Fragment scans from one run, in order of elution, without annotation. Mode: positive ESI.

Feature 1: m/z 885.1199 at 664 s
DOMINANT, >50% | 882.6525, 885.1154
MAJOR, 15-50% | 87.0459, 99.0813, 101.0978, 117.0905, 157.1201, 175.1308, 200.1189, 226.9478, 227.2036, 229.1442, 233.1723, 275.2184, 291.2176, 315.2919, 365.1302, 389.2863, 648.5000, 881.6829, 881.7682, 883.1309
MINOR, 4-15% | 185.1175, 283.2599, 476.2937, 589.3538, 707.4642, 881.5631

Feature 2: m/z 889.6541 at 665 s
DOMINANT, >50% | 175.1324, 887.5972, 888.0959, 889.6601
MAJOR, 15-50% | 133.0884, 228.1992, 233.1721, 251.1864, 291.2155, 389.2464, 447.2866, 465.3479, 737.4973, 885.6220, 885.6993, 886.1132, 886.6280, 886.7148
MINOR, 4-15% | 117.0916, 255.1561, 284.2602, 365.1374, 367.2668, 447.3331, 556.4081, 657.4720, 674.5027, 679.4601

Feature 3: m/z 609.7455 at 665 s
DOMINANT, >50% | 609.7465
MAJOR, 15-50% | 117.0919, 389.2487, 447.2895, 505.3314, 563.3698, 607.4632
MINOR, 4-15% | 175.1311, 186.1218, 233.1714, 244.1679, 291.2160, 313.1953, 331.2083, 371.2369, 409.2672, 409.7687, 429.2954, 445.2698, 448.2977, 466.2952, 467.3126, 496.3220, 503.3256, 506.3371, 561.3496, 564.3824, 607.5285

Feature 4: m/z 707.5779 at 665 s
DOMINANT, >50% | 707.5790
MINOR, 4-15% | 227.1986, 310.2773, 311.2911, 365.1313, 705.5095
TRACE, <4% | 105.0669, 112.0857, 123.1137, 146.1100, 149.0937, 163.0750, 174.0805, 177.1164, 195.1379, 207.1335, 209.1180, 225.1887, 291.1581, 309.2719, 312.2964, 325.1988, 366.1407, 385.2544, 427.2249, 453.2915, 687.7742, 704.5278

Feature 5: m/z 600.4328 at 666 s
DOMINANT, >50% | 319.1889, 443.3478
MAJOR, 15-50% | 151.1124, 261.1854, 411.3600, 412.3662, 444.3510, 485.3604
MINOR, 4-15% | 87.0446, 117.0903, 123.0465, 159.0781, 167.1081, 175.1276, 179.1068, 205.0838, 233.1702, 279.1930, 280.1968, 291.2169, 317.1749, 317.2042, 331.2078, 397.3838, 486.3683, 563.3832, 597.4566, 598.4323

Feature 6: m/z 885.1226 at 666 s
DOMINANT, >50% | 227.1981, 233.1725, 883.1434, 885.1230
MAJOR, 15-50% | 116.0900, 117.0891, 125.1307, 157.1214, 175.1302, 200.1172, 203.1247, 215.1678, 244.1671, 250.1973, 258.1607, 273.1995, 287.6823, 302.1947, 331.2571, 366.2608, 474.3701, 511.3335, 591.3697, 706.5319, 881.6238, 882.5956, 882.6677, 883.5868

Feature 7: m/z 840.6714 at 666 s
DOMINANT, >50% | 227.2016, 840.6709
MINOR, 4-15% | 111.1144, 133.0878, 177.1082, 187.1467, 195.1198, 228.2058, 229.1555, 260.1522, 297.2387, 309.2827, 310.2827, 316.2939, 317.1675, 337.1065, 343.2841, 383.0993, 613.3666, 617.4398, 771.5974, 791.3474, 797.4686, 836.6235, 836.6946, 837.6204, 838.5850, 838.6536

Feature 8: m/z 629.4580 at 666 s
DOMINANT, >50% | 233.0751, 283.2623, 629.4527
MAJOR, 15-50% | 161.1288, 279.2339, 307.2585, 317.1669, 319.1844, 325.2059, 343.2217, 345.2021, 429.3294, 627.4604
MINOR, 4-15% | 147.1186, 167.1067, 176.1579, 234.0784, 259.1665, 284.2651, 291.1592, 315.1535, 371.2564, 483.3805, 587.4532, 609.4172, 610.4226, 627.4938, 627.8990

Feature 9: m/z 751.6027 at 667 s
DOMINANT, >50% | 751.6031
MAJOR, 15-50% | 227.1995
MINOR, 4-15% | 309.2787, 310.2783, 311.2916, 312.2976, 748.5184, 749.5812
TRACE, <4% | 97.0998, 133.1091, 216.9178, 221.1846, 228.1982, 251.1137, 262.2495, 295.2590, 308.2628, 315.2468, 431.2213, 617.3876, 629.4784, 680.3670, 725.4999, 725.8118, 747.4454, 747.6737, 748.6689, 749.5153

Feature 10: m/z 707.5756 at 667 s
DOMINANT, >50% | 707.5759
MAJOR, 15-50% | 227.1986
MINOR, 4-15% | 309.2804, 310.2805, 311.2906, 365.1359, 705.5041
TRACE, <4% | 123.0792, 138.0992, 161.1331, 175.1279, 189.1230, 195.1244, 208.0663, 219.1333, 227.1471, 233.1784, 234.1919, 247.2127, 312.2950, 363.2507, 366.1332, 421.2383, 609.4141, 687.4692, 703.5183, 704.5372, 705.5868

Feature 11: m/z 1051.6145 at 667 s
DOMINANT, >50% | 1051.6086
MINOR, 4-15% | 453.0248, 1049.6104
TRACE, <4% | 194.0952, 235.1539, 306.1450, 397.2649, 450.2298, 454.0407, 471.0188, 500.3445, 530.3225, 623.3061, 639.2333, 640.2371, 641.2706, 655.4443, 684.4751, 783.8198, 827.4193, 967.5035, 989.7027, 1030.6938, 1047.6365, 1047.7289, 1049.2079, 1049.6917, 1049.7842

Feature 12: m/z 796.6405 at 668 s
DOMINANT, >50% | 227.2001, 796.6357
MAJOR, 15-50% | 228.2002
MINOR, 4-15% | 109.1017, 133.0848, 177.1096, 309.2784, 310.2790, 311.2901, 312.2839, 629.4575, 632.4340, 792.5897, 793.5245, 793.6035, 794.5983
TRACE, <4% | 175.1200, 229.2059, 362.3028, 375.2367, 377.2343, 411.3585, 443.3531, 455.2056, 515.3625, 609.4061, 728.5355, 792.6796

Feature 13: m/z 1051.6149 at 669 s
DOMINANT, >50% | 1051.6194
MAJOR, 15-50% | 1049.6039
MINOR, 4-15% | 696.2946, 697.3044
TRACE, <4% | 115.0743, 204.1469, 205.1543, 239.0853, 331.9204, 380.0302, 393.0818, 453.0229, 454.0206, 509.0768, 538.1601, 565.1437, 583.1732, 640.2325, 644.7662, 671.4257, 701.9515, 736.5044, 770.3734, 904.6032, 949.5202, 973.6745, 1047.7310, 1048.7211

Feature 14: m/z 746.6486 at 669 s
DOMINANT, >50% | 309.2765
MAJOR, 15-50% | 310.2791
MINOR, 4-15% | 262.2501, 311.2906, 744.5583, 746.6443
TRACE, <4% | 184.0738, 545.5207, 743.4967, 743.5576

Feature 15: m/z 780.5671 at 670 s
DOMINANT, >50% | 117.0891, 175.1325, 233.1736, 291.2130
MAJOR, 15-50% | 157.1212, 186.1228, 215.1465, 234.1779, 273.1865, 380.2392, 389.2495, 407.2986, 447.2932, 467.3042, 485.3366, 496.3299, 505.3271, 563.3706, 621.4177, 645.4406, 679.4644, 737.4932, 777.5494, 777.5905, 778.5924
MINOR, 4-15% | 262.1927, 495.3109, 506.3344

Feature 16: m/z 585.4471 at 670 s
DOMINANT, >50% | 301.1761
MAJOR, 15-50% | 305.1685, 585.4464
MINOR, 4-15% | 85.0733, 111.0703, 127.0700, 131.0840, 133.1070, 148.1190, 189.1257, 218.0901, 229.1595, 233.1124, 249.1478, 261.1494, 273.1635, 275.1336, 283.2614, 284.2609, 299.1631, 301.3228, 302.1775, 303.1579, 303.1915, 307.2572, 379.2430, 545.4141, 583.4616

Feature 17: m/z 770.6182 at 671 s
DOMINANT, >50% | 770.6155
MAJOR, 15-50% | 767.5979, 768.5953
MINOR, 4-15% | 121.0952, 133.0853, 151.1051, 175.1309, 184.0752, 231.2048, 260.2340, 261.2367, 284.2613, 285.2696, 396.3708, 487.2993, 506.3467, 570.5231, 725.8123, 766.5779, 766.6953, 767.5198, 767.6689
TRACE, <4% | 124.0763, 169.1901, 341.1878, 402.2424, 467.3618, 766.6179

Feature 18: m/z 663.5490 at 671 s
DOMINANT, >50% | 663.5495
MAJOR, 15-50% | 227.1971, 661.5173
MINOR, 4-15% | 125.0978, 283.2663, 310.2769, 311.1944, 311.2906, 313.9304, 379.2574, 385.2275, 403.2530, 597.4731, 609.4220, 660.4281, 661.4523
TRACE, <4% | 101.0635, 149.1324, 151.1095, 199.0869, 231.1716, 239.1541, 313.3035, 365.1396, 404.2396, 429.3382, 660.5281, 661.5984

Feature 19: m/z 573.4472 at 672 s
DOMINANT, >50% | 261.1451, 573.4432
MAJOR, 15-50% | 262.1519, 411.3597, 412.3603
MINOR, 4-15% | 81.0587, 137.1115, 165.0544, 166.0911, 191.1456, 205.1995, 225.1734, 227.1948, 269.2454, 284.2757, 287.1718, 289.1755, 297.2824, 309.2811, 311.2914, 539.3760, 570.5648
TRACE, <4% | 135.1135, 152.1556, 248.1014, 263.1291, 293.2096, 365.1364

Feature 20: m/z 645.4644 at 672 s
DOMINANT, >50% | 645.4559
MAJOR, 15-50% | 303.1906
MINOR, 4-15% | 79.0563, 97.1017, 107.0846, 109.0636, 137.1052, 158.9676, 178.1304, 233.0748, 254.0722, 279.2330, 283.2646, 294.1818, 333.1674, 334.1778, 359.1694, 361.1942, 361.2375, 387.2526, 395.3531, 398.3549, 406.3257, 429.2835, 499.3706, 642.4611, 643.4510, 643.4973

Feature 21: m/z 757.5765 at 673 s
DOMINANT, >50% | 757.5795
MAJOR, 15-50% | 184.0718, 227.1990, 323.2613, 753.6163, 754.6275, 755.5389, 755.6029
MINOR, 4-15% | 81.0727, 136.1189, 175.1200, 188.1582, 227.1267, 228.0970, 228.2030, 277.1557, 303.1855, 307.2683, 321.2382, 324.2625, 327.2235, 340.1936, 445.2934, 472.3841, 593.4506, 633.4602, 754.5132, 754.5547

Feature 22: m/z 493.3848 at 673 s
DOMINANT, >50% | 381.2610, 493.3847
MAJOR, 15-50% | 269.1333, 382.2607
MINOR, 4-15% | 223.1319, 381.2140, 383.2540
TRACE, <4% | 173.0533, 239.1577, 270.1383, 381.3365, 383.1729

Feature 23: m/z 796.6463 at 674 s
DOMINANT, >50% | 227.1991, 796.6434
MAJOR, 15-50% | 228.2010
MINOR, 4-15% | 158.9668, 195.1354, 226.9495, 247.2025, 283.2611, 309.2792, 310.2807, 311.2915, 325.1980, 493.3896, 793.5698
TRACE, <4% | 85.0967, 133.0858, 135.0834, 184.0724, 221.1404, 233.1107, 314.9879, 315.2892, 367.2898, 494.3985, 727.9903, 792.6589, 794.5817, 794.6554

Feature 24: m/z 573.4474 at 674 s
DOMINANT, >50% | 261.1440
MAJOR, 15-50% | 262.1458, 411.3627, 412.3684, 573.4512
MINOR, 4-15% | 255.2338, 269.2488, 289.1720, 290.1752, 337.1035
TRACE, <4% | 93.0671, 104.0079, 111.0656, 145.1096, 147.0082, 147.1046, 157.0985, 219.0960, 221.1512, 227.1974, 229.1313, 261.1106, 267.2782, 283.2583, 304.1993, 338.0984, 374.3227, 419.3299

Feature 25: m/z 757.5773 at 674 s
DOMINANT, >50% | 757.5782
MAJOR, 15-50% | 184.0714, 227.1982, 228.2013, 323.2549, 753.6135, 754.6151, 755.5690, 755.6070
MINOR, 4-15% | 95.0867, 108.0869, 109.1019, 149.1301, 205.1213, 209.1101, 230.2065, 306.2520, 318.8764, 329.2437, 331.2317, 351.2846, 377.2090, 397.3772, 411.3915, 445.2350, 754.5544, 755.5280, 755.8268

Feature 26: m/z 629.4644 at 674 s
DOMINANT, >50% | 283.2600
MAJOR, 15-50% | 307.2614, 627.4534, 629.4576
MINOR, 4-15% | 95.0844, 123.1126, 167.0560, 175.1318, 233.0750, 259.1295, 284.2665, 300.2677, 309.2775, 315.1547, 318.1799, 319.1954, 323.2563, 343.1903, 345.1986, 347.2153, 359.2158, 381.2518, 447.2845, 493.3795, 563.3718, 564.3713, 621.4230, 627.5032

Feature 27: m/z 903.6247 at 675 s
DOMINANT, >50% | 186.1227, 900.1491, 900.6490, 901.1516, 903.6277
MAJOR, 15-50% | 115.0823, 117.0903, 157.1205, 159.1363, 175.1304, 215.1514, 233.1757, 244.1649, 273.1834, 331.2222, 360.2538, 389.2457, 447.2922, 505.3325, 563.3754, 621.4198, 622.4275, 679.4602, 737.5009, 795.5435, 796.5405, 901.6041, 901.6494

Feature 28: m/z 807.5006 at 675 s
DOMINANT, >50% | 493.3845
MAJOR, 15-50% | 337.1024, 494.3848
MINOR, 4-15% | 283.2626, 284.2664, 307.2611, 309.2816, 338.1091, 381.2584
TRACE, <4% | 117.0892, 149.1395, 195.1335, 323.2524, 495.3878, 805.6652

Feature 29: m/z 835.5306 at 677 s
DOMINANT, >50% | 309.2776, 365.1346, 493.3858
MAJOR, 15-50% | 310.2829, 366.1366, 494.3836
MINOR, 4-15% | 133.0856, 243.0947, 299.1550, 306.0979, 364.1762, 381.2531, 441.3625, 653.5831, 697.5332, 764.5609, 765.5641, 768.5918, 831.6201, 832.6171, 833.0542, 833.1041, 833.6438, 835.5239
TRACE, <4% | 227.1963, 255.1976, 442.3705, 545.3751

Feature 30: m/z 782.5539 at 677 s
DOMINANT, >50% | 117.0894, 157.1232, 175.1333, 505.3298
MAJOR, 15-50% | 118.0937, 159.1309, 215.1451, 233.1749, 234.1820, 244.1598, 253.1927, 273.1830, 291.2154, 349.2561, 367.2692, 438.2866, 438.7828, 447.2966, 541.3823, 554.3665, 563.3737, 621.4210, 622.4214, 679.4619, 737.5010, 738.4888, 780.5424, 780.6252

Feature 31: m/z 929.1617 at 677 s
DOMINANT, >50% | 175.1323, 233.1736, 926.6916, 929.1600
MAJOR, 15-50% | 115.0753, 157.1218, 159.1360, 185.1191, 215.1603, 239.1731, 244.1691, 273.2073, 302.2067, 328.7546, 389.2466, 431.0778, 447.2956, 493.3949, 503.3163, 505.3491, 563.3623, 564.3749, 737.5170, 790.5698, 795.5297, 795.5724, 925.6763, 926.1807

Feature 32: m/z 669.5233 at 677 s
DOMINANT, >50% | 669.5253
MINOR, 4-15% | 135.1143, 183.1789, 220.1013, 226.9513, 226.9886, 227.1976, 249.1095, 257.2252, 282.2888, 301.1756, 323.2570, 327.2279, 329.2067, 343.2181, 366.1385, 371.2539, 385.1990, 387.2062, 387.2462, 401.2362, 666.5626, 667.5085, 667.5632, 667.7625
TRACE, <4% | 153.0890, 273.2050, 325.1949

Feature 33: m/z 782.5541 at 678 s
DOMINANT, >50% | 117.0922, 157.1214, 175.1319, 233.1724, 447.2951
MAJOR, 15-50% | 99.0797, 115.0721, 176.1381, 215.1409, 244.1684, 273.6943, 291.2132, 351.2290, 375.9301, 389.2554, 409.2513, 438.2837, 438.7924, 505.3287, 554.3661, 563.3710, 572.9072, 679.4553, 680.4637, 737.5057, 738.5040, 780.5088, 780.6051

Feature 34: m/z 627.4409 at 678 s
DOMINANT, >50% | 625.4993
MAJOR, 15-50% | 117.0893, 175.1323, 233.0759, 233.1720, 283.2563, 307.2636, 313.1931, 323.2518, 331.2050, 371.2447, 389.2453, 409.2733, 429.2767, 438.2828, 445.2784, 446.2751, 447.2935, 505.3313, 506.3588, 563.3665, 621.4285
MINOR, 4-15% | 380.2371, 493.4047, 564.3723, 619.3911, 624.4576, 625.4352

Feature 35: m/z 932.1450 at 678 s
DOMINANT, >50% | 929.1592, 929.6622, 930.6433, 932.1395
MAJOR, 15-50% | 157.1217, 175.1290, 244.1662, 302.1960, 360.2439, 447.2852, 505.3345, 621.4200, 679.4623, 737.5051, 795.5417, 927.6994, 928.6656, 930.1669
MINOR, 4-15% | 99.0813, 159.1348, 206.1397, 233.1713, 273.1847, 506.3356, 563.3604, 622.4252, 793.5206, 866.6482

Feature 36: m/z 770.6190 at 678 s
DOMINANT, >50% | 770.6169
MAJOR, 15-50% | 184.0709, 767.5956, 768.5466, 768.6143
MINOR, 4-15% | 127.0748, 258.1528, 283.2636, 290.7239, 363.1756, 487.2873, 488.2999, 544.4439, 625.9184, 707.2499, 766.5952
TRACE, <4% | 203.0738, 213.1071, 284.2766, 285.2624, 331.2471, 337.1005, 337.1517, 359.1894, 404.0135, 570.5115, 600.4626, 740.3271

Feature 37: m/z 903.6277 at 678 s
DOMINANT, >50% | 117.0887, 679.4644, 900.1413, 900.6494, 901.6671, 903.6312
MAJOR, 15-50% | 99.0779, 115.0720, 157.1212, 175.1291, 186.1212, 206.1331, 215.1446, 233.1727, 273.1827, 273.2060, 291.2175, 389.2507, 418.7939, 447.2989, 505.3540, 621.4049, 680.4586, 737.5078, 795.5608, 899.6981, 901.1415
MINOR, 4-15% | 619.4049

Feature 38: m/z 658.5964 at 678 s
DOMINANT, >50% | 309.2770
MAJOR, 15-50% | 225.0771, 310.2813, 311.2913, 345.2372
MINOR, 4-15% | 107.0861, 187.0804, 226.0736, 249.1051, 262.2476, 283.2614, 301.1718, 345.1984, 346.2021, 346.2443, 355.2113, 373.2242, 403.2444, 434.2555, 546.3715, 601.4307, 655.4524, 656.4203, 656.4864
TRACE, <4% | 127.1177, 228.1248, 371.2325, 633.4334

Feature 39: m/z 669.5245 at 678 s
DOMINANT, >50% | 669.5264
MAJOR, 15-50% | 383.2129, 385.2242
MINOR, 4-15% | 138.1034, 167.0617, 209.0796, 226.9500, 227.1969, 228.2029, 259.1300, 261.1072, 323.2540, 325.1953, 329.2161, 343.2189, 360.2224, 361.2294, 365.1361, 366.1450, 385.1923, 387.2204, 387.2429, 401.2301, 413.3130, 599.4540, 666.5639, 667.5011, 667.5796

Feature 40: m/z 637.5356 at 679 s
DOMINANT, >50% | 637.5339
MAJOR, 15-50% | 635.5217
MINOR, 4-15% | 411.3622
TRACE, <4% | 93.0679, 123.0803, 139.0749, 149.0951, 154.0972, 200.9575, 226.9548, 275.1621, 283.2627, 284.2645, 292.1650, 293.1700, 325.1966, 337.1093, 395.3022, 411.3150, 412.3653, 439.3855, 483.3732, 525.3940, 529.1953, 599.4719, 634.5056, 635.4175, 635.6642

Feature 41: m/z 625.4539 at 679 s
DOMINANT, >50% | 117.0886, 233.1729, 389.2459, 447.2943, 621.4190, 623.4747, 623.5024
MAJOR, 15-50% | 115.0745, 157.1237, 175.1310, 186.1215, 228.2018, 273.1814, 323.2563, 325.1949, 331.2035, 349.2663, 380.2472, 437.2768, 438.2896, 445.2765, 496.3290, 503.3199, 505.3359, 506.3403, 563.3674, 564.3833, 622.4284

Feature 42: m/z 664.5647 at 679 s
DOMINANT, >50% | 227.1994, 664.5576
MINOR, 4-15% | 225.0776, 226.9487, 228.2007, 325.1981, 343.2261, 383.2187, 509.3911, 599.4655, 661.4700, 662.4710
TRACE, <4% | 81.0595, 124.1190, 131.0813, 135.0755, 135.1184, 139.1338, 149.0941, 153.0935, 189.1114, 266.2414, 301.2101, 311.2887, 377.1863, 382.2028, 661.5724, 662.5249

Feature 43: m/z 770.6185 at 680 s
DOMINANT, >50% | 770.6154
MAJOR, 15-50% | 767.5895, 768.6046
MINOR, 4-15% | 113.0583, 117.0936, 149.1367, 175.1334, 184.0746, 186.1235, 215.1626, 283.2982, 291.1920, 291.2237, 302.1853, 389.2849, 395.3688, 411.3683, 469.2931, 487.3054, 553.4396, 601.4695, 698.9789, 705.5437, 737.5269, 766.5601, 766.6038, 767.5319, 768.7742

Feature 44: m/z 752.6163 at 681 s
DOMINANT, >50% | 227.1993, 752.6078
MINOR, 4-15% | 228.2041, 283.2685, 309.2770, 310.2806, 749.5718
TRACE, <4% | 97.1008, 271.2220, 302.1336, 311.2872, 320.1506, 748.5625, 749.5248, 750.5263, 750.5851

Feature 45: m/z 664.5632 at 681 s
DOMINANT, >50% | 227.1989, 664.5548
MINOR, 4-15% | 133.0838, 225.0728, 228.1994, 343.2169, 344.2260, 383.2166, 411.2478, 599.4598, 661.4690, 661.5270, 662.4736, 662.5247
TRACE, <4% | 94.0731, 99.0448, 133.0620, 137.0954, 159.0769, 185.1299, 187.0715, 189.1603, 207.1413, 217.1119, 229.2039, 272.2293, 303.2050, 348.2205

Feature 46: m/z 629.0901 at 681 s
DOMINANT, >50% | 283.2622, 629.0969
MAJOR, 15-50% | 307.2637, 323.2579, 389.2527, 447.2922, 505.3351, 625.4916, 626.5017
MINOR, 4-15% | 115.0761, 117.0920, 151.0988, 175.1331, 186.1165, 244.1672, 284.2621, 291.2135, 309.2765, 325.1967, 343.1794, 380.7520, 387.2360, 409.2672, 429.2768, 563.3746, 621.4234, 627.4512, 627.5116

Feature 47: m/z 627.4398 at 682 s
DOMINANT, >50% | 625.4969
MAJOR, 15-50% | 115.0755, 117.0934, 233.1738, 389.2499, 447.2921, 505.3324, 563.3763, 621.4161
MINOR, 4-15% | 175.1314, 186.1232, 273.1849, 291.2126, 302.2095, 307.2615, 323.2575, 371.2342, 380.2378, 387.2375, 412.3602, 438.2832, 448.2919, 467.2998, 503.3174, 561.3613, 564.3781, 619.4144, 624.5156

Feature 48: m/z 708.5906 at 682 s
DOMINANT, >50% | 227.1989
MAJOR, 15-50% | 228.1994, 708.5840
MINOR, 4-15% | 311.2900, 365.1378
TRACE, <4% | 310.2786, 705.5135

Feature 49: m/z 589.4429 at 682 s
DOMINANT, >50% | 587.4269, 589.4445
MAJOR, 15-50% | 283.2621
MINOR, 4-15% | 127.1484, 179.1070, 180.9938, 216.9269, 217.1150, 237.0404, 261.1347, 273.2346, 274.1455, 278.1414, 284.2589, 303.1942, 304.1993, 305.1676, 331.2259, 367.3180, 396.4475, 443.3444, 587.5450
TRACE, <4% | 195.0559, 195.0961, 303.1484, 405.2389, 499.3698, 587.6890

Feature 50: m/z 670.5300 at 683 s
DOMINANT, >50% | 670.5272
MAJOR, 15-50% | 323.2549, 343.2197, 384.2195, 387.2472, 667.5610, 668.5020
MINOR, 4-15% | 109.1021, 149.0963, 151.1454, 167.0998, 307.2564, 324.2630, 325.2033, 329.2082, 331.2182, 365.1296, 371.2315, 371.2584, 383.2228, 388.2499, 389.2248, 401.2262, 402.2530, 413.2654, 431.3421, 454.2910, 667.5308

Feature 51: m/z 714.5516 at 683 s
DOMINANT, >50% | 714.5543
MAJOR, 15-50% | 323.2561
MINOR, 4-15% | 117.0856, 127.1110, 133.0854, 165.0857, 176.1371, 211.0927, 215.1849, 229.2022, 235.1337, 281.1767, 307.2608, 323.2191, 325.2704, 397.3521, 401.2279, 403.2455, 427.3969, 516.2729, 525.3751, 605.3745, 645.4556, 646.5266, 679.4544, 711.5059, 711.5911, 712.5496

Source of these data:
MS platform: maXis
Study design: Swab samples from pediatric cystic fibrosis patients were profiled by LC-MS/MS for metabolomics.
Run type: blank
Method: maXis LC-MS/MS
Title: Pediatric CF samples
